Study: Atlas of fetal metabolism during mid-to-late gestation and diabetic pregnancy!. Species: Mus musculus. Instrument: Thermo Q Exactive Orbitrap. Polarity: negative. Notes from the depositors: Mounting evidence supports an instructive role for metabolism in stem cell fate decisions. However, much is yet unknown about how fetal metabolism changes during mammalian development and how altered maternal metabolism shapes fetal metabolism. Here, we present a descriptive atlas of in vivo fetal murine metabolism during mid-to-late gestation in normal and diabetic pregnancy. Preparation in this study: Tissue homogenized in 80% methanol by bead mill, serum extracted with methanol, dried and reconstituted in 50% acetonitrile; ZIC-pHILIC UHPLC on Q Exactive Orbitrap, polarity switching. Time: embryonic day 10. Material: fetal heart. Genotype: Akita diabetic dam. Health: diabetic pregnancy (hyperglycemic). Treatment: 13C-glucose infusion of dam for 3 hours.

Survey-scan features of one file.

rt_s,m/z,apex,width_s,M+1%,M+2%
817,83.9928,1.2e4,243,-,-
817,380.8620,9.8e3,57,-,-
821,182.8982,6.7e4,28,-,-
821,280.9037,4.1e4,275,-,-
821,151.0389,1.2e4,219,-,-
824,225.0034,6.3e4,21,-,-
824,305.9939,1.9e4,147,-,-
824,436.8694,1.3e4,123,-,-
824,99.9704,1.1e4,247,-,-
828,241.9937,4.5e4,21,-,-
828,136.9482,1.4e4,136,-,-
831,264.1601,1.1e4,222,-,-
835,218.9710,2.2e4,14,-,-
835,342.8644,1.9e4,21,-,-
835,378.8428,1.8e4,28,-,-
835,322.8476,1.7e4,25,-,-
835,138.9310,1.4e4,24,-,-
835,278.8712,1.3e4,28,-,-
835,316.8305,1.3e4,24,-,-
835,298.8291,1.3e4,17,-,-
835,358.8923,1.0e4,56,-,-
835,207.0113,1.0e4,98,-,-
838,260.8733,1.8e5,24,-,-
838,118.9409,6.3e4,35,-,-
838,282.8552,5.7e4,28,-,-
838,300.8532,1.8e4,24,-,-
838,146.9197,1.8e4,24,-,-
838,276.8471,1.5e4,21,-,-
838,471.9605,1.2e4,24,-,-
838,460.8335,1.2e4,14,-,-
838,167.9961,9.9e3,28,-,-
842,252.9986,7.4e4,21,-,-
842,183.0300,6.6e4,56,-,-
842,280.8600,1.6e4,28,-,-
842,240.8954,1.3e4,17,-,-
842,183.1016,1.3e4,229,-,-
842,266.0377,1.3e4,115,-,-
842,354.9209,1.2e4,177,-,-
842,420.8418,1.2e4,14,-,-
849,340.8392,1.4e5,28,-,-
849,158.9242,1.3e5,25,-,-
849,362.8215,4.8e4,28,-,-
849,358.8373,3.7e4,31,-,-
849,180.9882,2.9e4,28,-,-
849,380.8194,1.9e4,25,-,-
849,186.9033,1.9e4,25,-,-
849,384.8032,1.6e4,31,-,-
849,320.8617,1.3e4,25,-,-
849,422.8310,1.1e4,17,-,-
849,360.8263,1.1e4,28,-,-
852,178.9142,2.6e4,25,-,-
852,356.8041,1.4e4,21,-,-
852,116.9332,9.9e3,31,-,-
856,182.9384,7.7e4,38,-,-
856,184.9265,1.1e4,59,-,-
859,152.9259,1.4e4,153,-,-
859,74.0234,1.0e4,197,-,-
863,182.9873,8.2e4,24,-,-
863,188.9536,3.1e4,112,-,-
863,176.9411,2.8e4,125,-,-
863,183.0033,1.7e4,21,-,-
863,156.9385,1.6e4,147,-,-
863,184.9370,1.5e4,52,-,-
863,212.9497,1.3e4,112,-,-
863,272.9164,1.0e4,49,-,-
866,242.9778,3.3e4,17,-,-
866,182.9466,2.4e4,24,-,-
866,192.9186,1.9e4,126,-,-
866,172.9757,1.9e4,94,-,-
866,284.0482,1.6e4,129,-,-
866,94.9690,1.4e4,135,-,-
866,348.8608,1.1e4,87,-,-
866,184.9951,1.0e4,21,-,-
870,90.9700,2.7e5,86,-,-
870,190.9179,2.8e4,126,-,-
870,330.9213,2.3e4,52,-,-
870,214.9331,2.1e4,129,-,-
870,168.9477,1.6e4,136,-,-
873,314.8858,8.6e4,112,-,-
873,235.9530,4.2e4,69,-,-
873,392.8633,2.4e4,93,-,-
873,199.1444,9.9e3,28,-,-
876,328.9245,1.5e5,105,-,-
876,182.9923,8.3e4,35,-,-
876,406.9018,6.3e4,84,22,-
876,154.9461,5.0e4,128,-,-
876,148.9606,4.1e4,149,-,-
876,174.9536,2.4e4,121,-,-
876,240.0219,1.5e4,170,-,-
876,152.9824,1.5e4,108,-,-
876,174.9402,1.4e4,143,-,-
876,76.9900,1.4e4,281,-,-
876,354.9036,9.8e3,49,-,-
880,398.8236,8.5e4,24,-,-
880,182.8968,5.8e4,42,-,-
880,194.9392,2.9e4,140,-,-
880,252.9435,1.9e4,111,-,-
880,209.8922,1.9e4,17,-,-
880,184.8943,1.8e4,42,-,-
880,154.9711,1.5e4,104,-,-
880,296.8817,1.1e4,66,-,-
880,266.0103,1.1e4,126,-,-
880,75.9933,1.1e4,153,-,-
880,198.9486,9.9e3,90,-,-
883,232.9241,3.5e4,112,-,-
883,414.8446,2.3e4,101,-,-
883,420.8056,2.2e4,21,-,-
883,410.8351,1.2e4,90,-,-
887,156.9419,2.8e5,161,-,-
887,250.9473,2.0e5,122,-,-
887,183.0279,6.1e4,38,-,-
887,154.9586,4.7e4,146,-,-
887,256.8903,3.1e4,132,-,-
887,168.9601,3.1e4,125,-,-
887,184.9894,3.0e4,38,-,-
887,251.9468,2.3e4,122,-,-
887,329.9240,2.3e4,112,-,-
887,372.8761,1.6e4,76,-,-
887,256.9156,1.4e4,87,-,-
887,270.8927,1.3e4,84,-,-
887,198.9079,1.3e4,21,-,-
890,172.9693,1.8e5,143,-,-
890,173.9566,4.0e4,111,-,-
890,234.9321,1.9e4,86,-,-
890,290.0163,1.4e4,163,-,-
890,173.9690,1.1e4,59,-,-
890,113.0343,1.0e4,271,-,-
894,254.9187,1.4e5,111,-,-
894,182.9563,9.3e4,52,-,-
894,158.9749,3.0e4,170,-,-
894,182.9820,2.1e4,31,-,-
894,388.8531,1.3e4,94,-,-
894,232.9364,1.1e4,118,-,-
897,332.8962,3.1e4,94,-,-
897,224.9472,2.0e4,83,-,-
897,371.9651,1.2e4,122,-,-
897,258.8912,1.2e4,73,-,-
897,210.9254,1.1e4,52,-,-
901,182.9360,1.1e5,42,-,-
901,354.8785,4.7e4,79,-,-
901,336.8678,3.3e4,104,-,-
901,165.9422,2.5e4,171,-,-
901,94.9690,1.6e4,55,-,-
901,436.8261,1.4e4,90,-,-
901,156.9539,1.3e4,107,-,-
904,182.9968,4.2e4,17,-,-
904,238.9479,1.8e4,94,-,-
904,315.8850,1.4e4,122,-,-
904,192.9750,1.2e4,83,-,-
904,411.9574,1.1e4,65,-,-
908,290.0289,5.4e4,118,-,-
908,158.9429,3.7e4,90,-,-
908,272.0185,2.7e4,132,-,-
908,360.8874,2.6e4,167,-,-
908,227.9153,2.5e4,45,-,-
908,260.9229,2.4e4,41,-,-
908,247.9302,1.9e4,52,-,-
908,235.9041,1.9e4,38,-,-
908,182.9496,1.7e4,66,-,-
908,255.9182,1.5e4,121,-,-
908,281.1601,1.3e4,132,-,-
908,370.8522,1.3e4,52,-,-
908,327.9847,1.2e4,38,-,-
908,355.8774,1.1e4,41,-,-
908,211.1443,1.0e4,45,-,-
911,376.8607,4.4e4,69,-,-
911,344.8524,3.2e4,48,-,-
911,206.9366,3.1e4,83,-,-
911,189.9577,2.6e4,125,-,-
911,346.8765,1.9e4,59,-,-
911,328.8870,1.6e4,59,-,-
911,420.8511,1.2e4,69,-,-
911,392.8340,1.0e4,52,-,-
914,180.9571,1.3e5,132,15,-
914,194.9515,1.1e5,107,-,-
914,156.9508,2.3e4,66,-,-
914,300.9035,2.1e4,73,-,-
914,206.9105,1.7e4,52,-,-
914,322.8615,1.4e4,76,-,-
914,322.8710,1.4e4,45,-,-
914,280.8729,1.0e4,69,-,-
918,182.8990,6.0e4,14,-,-
918,183.0300,5.7e4,21,-,-
918,234.9443,4.2e4,52,-,-
918,184.9865,3.4e4,38,-,-
918,326.8511,1.9e4,31,-,-
918,220.8864,1.6e4,69,-,-
918,316.0443,1.5e4,122,-,-
918,120.0653,1.2e4,275,-,-
918,348.8732,1.2e4,28,-,-
918,194.9637,1.2e4,31,-,-
918,77.0132,1.0e4,24,-,-
918,340.8961,1.0e4,28,-,-
921,231.9145,2.3e4,83,-,-
921,271.9078,2.1e4,52,-,-
921,460.8427,1.9e4,59,-,-
921,229.9503,1.6e4,45,-,-
921,282.9106,1.6e4,52,-,-
921,332.8732,1.6e4,35,-,-
921,323.8737,1.4e4,34,-,-
921,348.8822,1.4e4,28,-,-
921,216.9303,1.1e4,42,-,-
925,222.9143,2.3e5,90,-,-
925,204.9124,2.3e5,52,-,-
925,246.9294,1.5e5,62,-,-
925,294.9111,3.9e4,62,-,-
925,247.9115,3.1e4,34,-,-
925,342.8723,3.1e4,41,-,-
925,146.9648,3.0e4,45,-,-
925,200.9407,3.0e4,83,-,-
925,410.8237,2.8e4,41,-,-
925,276.9010,2.3e4,66,-,-
925,316.8930,2.2e4,34,-,-
925,103.0136,1.8e4,274,-,-
925,304.8602,1.5e4,69,-,-
925,260.8794,1.5e4,38,-,-
925,148.0603,1.5e4,399,-,-
925,235.1207,1.4e4,281,-,-
925,258.9475,1.3e4,59,-,-
925,312.8755,1.2e4,31,-,-
925,274.9251,1.2e4,21,-,-
925,100.0391,1.1e4,24,-,-
928,244.9053,1.8e5,45,-,-
928,262.9077,8.9e4,52,-,-
928,312.0108,7.6e4,65,-,-
928,288.8863,5.3e4,55,-,-
928,300.9162,3.5e4,34,-,-
928,288.8950,3.4e4,83,-,-
928,248.9272,2.7e4,49,-,-
928,182.9988,2.4e4,31,-,-
928,412.8477,1.7e4,45,-,-
928,295.9223,1.5e4,41,-,-
928,246.9035,1.5e4,34,-,-
928,330.9121,1.5e4,45,-,-
928,366.8434,1.3e4,24,-,-
928,382.8643,1.3e4,27,-,-
928,526.8154,1.2e4,27,-,-
932,310.8772,1.8e5,38,-,-
932,328.8785,1.3e5,45,-,-
932,312.9013,7.9e4,45,-,-
932,306.8969,6.3e4,69,-,-
932,377.9823,6.2e4,41,-,-
932,224.9149,4.5e4,52,-,-
932,368.8681,3.9e4,17,-,-
932,448.8362,3.7e4,24,-,-
932,239.9289,3.5e4,17,-,-
932,426.8552,3.3e4,34,-,-
932,264.9080,3.2e4,38,-,-
932,286.9220,2.6e4,38,-,-
932,417.9748,2.3e4,38,-,-
932,300.8936,2.1e4,24,-,-
932,450.8162,1.9e4,49,-,-
932,337.8791,1.8e4,38,-,-
932,429.8366,1.7e4,24,-,-
932,520.8091,1.6e4,52,-,-
932,280.8973,1.5e4,21,-,-
932,356.0005,1.4e4,41,-,-
932,432.8149,1.4e4,27,-,-
935,350.8695,1.3e5,27,-,-
935,291.8949,1.3e5,17,-,-
935,394.8496,1.2e5,24,-,-
935,332.9005,7.7e4,20,-,-
935,250.9201,7.2e4,17,-,-
935,352.8935,6.0e4,31,-,-
935,434.8418,6.0e4,31,-,-
935,418.8658,6.0e4,17,-,-
935,500.8134,5.8e4,14,-,-
935,238.9125,3.6e4,21,-,-
935,378.8727,3.2e4,27,-,-
935,318.8877,2.9e4,17,-,-
935,304.9008,1.8e4,34,-,-
939,397.8584,1.8e5,14,-,-
939,364.8724,1.6e5,14,-,-
939,344.8763,1.5e5,17,-,-
939,311.8907,1.3e5,17,-,-
939,373.8845,1.1e5,14,-,-
939,372.8927,1.1e5,17,-,-
939,450.8410,1.1e5,17,-,-
939,417.8542,1.1e5,14,-,-
939,303.9019,1.1e5,20,-,-
939,356.8842,1.1e5,14,-,-
939,336.8881,1.1e5,14,-,-
939,495.8352,7.9e4,20,-,-
939,389.8698,7.9e4,14,-,-
939,438.8640,7.8e4,17,-,-
939,442.8514,7.8e4,27,-,-
939,503.8227,7.6e4,17,-,-
939,409.8665,6.9e4,20,-,-
939,470.8359,6.1e4,17,-,-
939,101.9795,5.3e4,48,-,-
939,548.8154,5.0e4,20,-,-
939,306.9211,3.9e4,41,-,-
939,478.8564,3.7e4,24,-,-
939,346.8874,3.2e4,14,-,-
939,432.8584,2.9e4,14,-,-
939,406.8693,2.4e4,20,-,-
939,129.9990,1.9e4,473,-,-
942,100.9949,1.1e5,14,-,-
942,556.8049,7.8e4,14,-,-
942,523.8186,7.5e4,20,-,-
942,515.8298,6.6e4,14,-,-
942,452.8516,6.4e4,14,-,-
942,505.8330,6.2e4,20,-,-
942,366.8850,6.2e4,27,-,-
942,576.8013,6.0e4,14,-,-
942,609.7871,5.9e4,14,-,-
942,538.8198,5.7e4,14,-,-
942,568.8118,5.6e4,14,-,-
942,419.8658,4.7e4,27,-,-
942,788.7341,4.3e4,13,-,-
942,333.8980,4.2e4,17,-,-
942,175.9318,3.8e4,17,-,-
942,591.8014,3.5e4,20,-,-
945,348.3868,1.3e5,31,65,-
945,760.7502,8.3e4,20,-,-
945,100.9798,8.0e4,41,-,-
945,772.2430,6.1e4,20,-,-
945,821.7164,3.8e4,27,-,-
945,182.9455,3.1e4,44,-,-
949,791.7372,2.3e5,20,-,-
949,654.7858,2.2e5,24,-,-
949,683.4380,2.0e5,20,-,-
949,526.8265,1.9e5,24,-,-
949,908.7046,1.7e5,24,-,-
949,453.8491,1.5e5,27,-,-
949,897.7024,1.5e5,17,-,-
949,696.7729,1.5e5,17,-,-
949,767.4116,1.5e5,17,-,-
949,732.0908,1.2e5,20,-,-
949,707.7672,1.2e5,24,-,-
949,613.2966,1.1e5,27,110,-
949,983.6693,1.1e5,20,-,-
949,560.3147,1.1e5,20,-,-
949,580.3106,9.7e4,24,62,-
949,686.2746,8.5e4,20,-,-
949,813.7310,8.3e4,24,-,-
949,643.7947,8.1e4,17,-,-
949,866.7141,7.8e4,17,-,-
949,855.7237,6.1e4,20,-,-
949,590.8132,5.9e4,27,-,-
949,739.2576,5.9e4,20,119,-
949,970.6780,5.9e4,24,-,-
949,758.7509,5.7e4,24,-,-
949,91.6376,4.4e4,20,-,-
949,79.8634,4.1e4,17,-,-
949,508.8345,3.5e4,13,-,-
949,724.7699,3.5e4,20,-,-
949,73.9764,2.9e4,14,-,-
952,100.9952,3.3e5,21,-,-
952,771.7412,3.1e5,24,30,-
952,101.0109,2.3e5,14,-,-
952,100.9743,2.3e5,20,-,-
952,123.0020,2.0e5,14,-,-
952,802.7368,1.9e5,20,-,-
952,877.7053,1.7e5,20,61,-
952,844.7193,1.5e5,24,-,-
952,754.0799,1.5e5,20,-,-
952,82.9730,1.5e5,17,-,-
952,601.8033,1.3e5,24,-,-
952,789.4015,1.3e5,20,-,-
952,749.7590,1.2e5,17,-,-
952,189.0064,1.1e5,24,-,-
952,873.3763,1.0e5,14,-,-
952,950.6858,9.5e4,17,-,-
952,100.9909,7.6e4,24,-,-
952,141.0209,6.9e4,20,-,-
952,683.7724,6.3e4,17,-,-
952,780.7589,5.9e4,14,-,-
952,633.2933,5.8e4,17,86,-
952,167.0130,5.4e4,24,-,-
952,185.0331,5.3e4,24,-,-
952,158.9875,5.2e4,24,-,-
952,833.7421,4.8e4,14,-,-
952,789.7354,4.8e4,24,-,-
952,184.9874,4.6e4,65,-,-
952,182.9795,3.3e4,41,-,-
956,122.9613,2.5e5,24,-,-
956,188.9292,2.4e5,24,-,-
956,188.9659,2.3e5,24,-,-
956,100.9806,2.0e5,24,-,-
956,401.3688,1.9e5,24,-,-
956,122.9293,1.7e5,24,-,-
956,293.9192,1.6e5,20,-,-
956,228.9682,1.5e5,10,-,-
956,122.9491,1.5e5,21,-,-
956,134.9842,1.2e5,72,-,-
956,719.2604,1.2e5,24,48,-
956,368.3829,1.1e5,31,-,-
956,270.9421,1.1e5,20,-,-
956,124.0002,1.1e5,31,-,-
956,164.9769,1.0e5,24,-,-
956,140.9948,1.0e5,24,-,-
956,166.9794,1.0e5,14,-,-
956,666.2788,1.0e5,20,79,-
956,188.8681,9.3e4,20,-,-
956,817.3957,9.3e4,17,-,-
956,895.3651,9.2e4,20,-,-
956,652.7881,9.0e4,27,-,-
956,205.0061,8.9e4,20,-,-
956,184.9936,8.5e4,24,-,-
